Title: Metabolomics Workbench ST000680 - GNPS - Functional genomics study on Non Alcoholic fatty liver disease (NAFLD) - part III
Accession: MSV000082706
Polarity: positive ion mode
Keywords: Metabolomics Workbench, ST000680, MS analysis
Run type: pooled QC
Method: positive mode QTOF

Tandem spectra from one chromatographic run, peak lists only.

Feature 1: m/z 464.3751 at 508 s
[74.0972 733]|[88.1190 30]|[171.1337 21]|[339.3449 118]|[382.4148 31]|[447.1157 169]|[464.3737 999]

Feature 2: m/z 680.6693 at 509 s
[59.0623 29]|[381.2979 33]|[383.3148 47]|[407.3161 34]|[439.1979 45]|[495.2645 178]|[551.3283 224]|[575.5015 27]|[607.3908 320]|[663.4546 999]|[680.6658 280]

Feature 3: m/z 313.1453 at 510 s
[65.0444 28]|[81.0715 31]|[91.0550 967]|[149.0230 999]|[205.0856 414]|[239.0726 41]|[253.1065 42]|[295.2168 60]|[296.2005 30]|[296.2151 105]

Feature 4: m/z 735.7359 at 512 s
[59.0698 6]|[88.1127 134]|[262.2527 13]|[262.2687 13]|[264.2697 34]|[282.2886 33]|[630.5917 20]|[630.6147 13]|[630.6240 32]|[630.6547 17]|[648.6102 41]|[648.6429 47]|[717.5781 7]|[735.7408 999]

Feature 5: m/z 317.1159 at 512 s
[98.9804 39]|[256.9601 355]|[317.1148 999]

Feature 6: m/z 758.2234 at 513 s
[147.0647 36]|[207.0311 32]|[221.0841 67]|[266.9990 19]|[281.0517 301]|[295.1031 19]|[326.9654 32]|[341.0188 147]|[355.0709 107]|[369.1248 9]|[400.9867 8]|[415.0378 105]|[429.0901 180]|[475.0041 11]|[503.1091 263]|[741.1977 15]|[755.8054 13]|[758.2230 999]

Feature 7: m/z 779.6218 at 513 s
[59.0618 173]|[116.1410 79]|[132.1373 99]|[221.0438 131]|[222.0451 73]|[333.1684 33]|[351.1888 295]|[473.3278 184]|[474.3204 36]|[474.3466 146]|[504.8152 44]|[719.1194 52]|[719.5964 52]|[732.5709 93]|[743.4551 378]|[743.4948 40]|[744.6260 999]|[762.6268 149]

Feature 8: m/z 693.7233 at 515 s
[59.0628 32]|[88.1132 274]|[95.0852 26]|[262.2531 136]|[266.2922 20]|[301.1376 83]|[301.1587 78]|[302.1473 220]|[303.1445 52]|[337.2690 22]|[395.3356 72]|[396.3520 36]|[413.2621 305]|[414.2629 298]|[414.2893 18]|[415.2748 390]|[578.5206 130]|[579.5344 188]|[582.2354 58]|[588.6161 44]|[606.6163 267]|[630.6258 654]|[648.5869 15]|[648.6121 77]|[648.6229 46]|[648.6459 153]|[658.5702 116]|[658.5967 392]|[675.6077 16]|[676.5563 31]|[676.6107 47]|[676.6316 47]|[676.6780 141]|[693.7220 999]

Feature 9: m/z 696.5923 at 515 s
[59.0617 26]|[203.1778 20]|[235.2494 32]|[275.1866 23]|[293.2131 24]|[369.3507 448]|[369.3810 27]|[370.3514 54]|[579.5385 118]|[581.5447 999]|[661.5550 140]|[661.6335 45]|[679.4050 135]|[679.4286 92]|[679.5638 80]|[679.6124 27]

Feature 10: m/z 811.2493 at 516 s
[71.0606 256]|[71.0664 159]|[184.0744 999]|[671.6221 245]|[794.5419 577]

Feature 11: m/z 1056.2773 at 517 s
[223.0643 9]|[266.9977 18]|[281.0497 38]|[297.0827 14]|[341.0174 47]|[355.0692 145]|[371.1019 187]|[373.0805 5]|[415.0349 10]|[429.0897 93]|[445.1212 121]|[503.1035 19]|[519.1341 27]|[593.1641 7]|[1056.2806 999]

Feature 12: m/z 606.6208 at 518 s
[265.2667 10]|[266.2800 176]|[266.3061 10]|[271.1993 7]|[279.1161 10]|[280.1129 30]|[284.2942 46]|[336.1858 7]|[340.3565 91]|[546.5453 18]|[588.6087 214]|[606.6216 999]
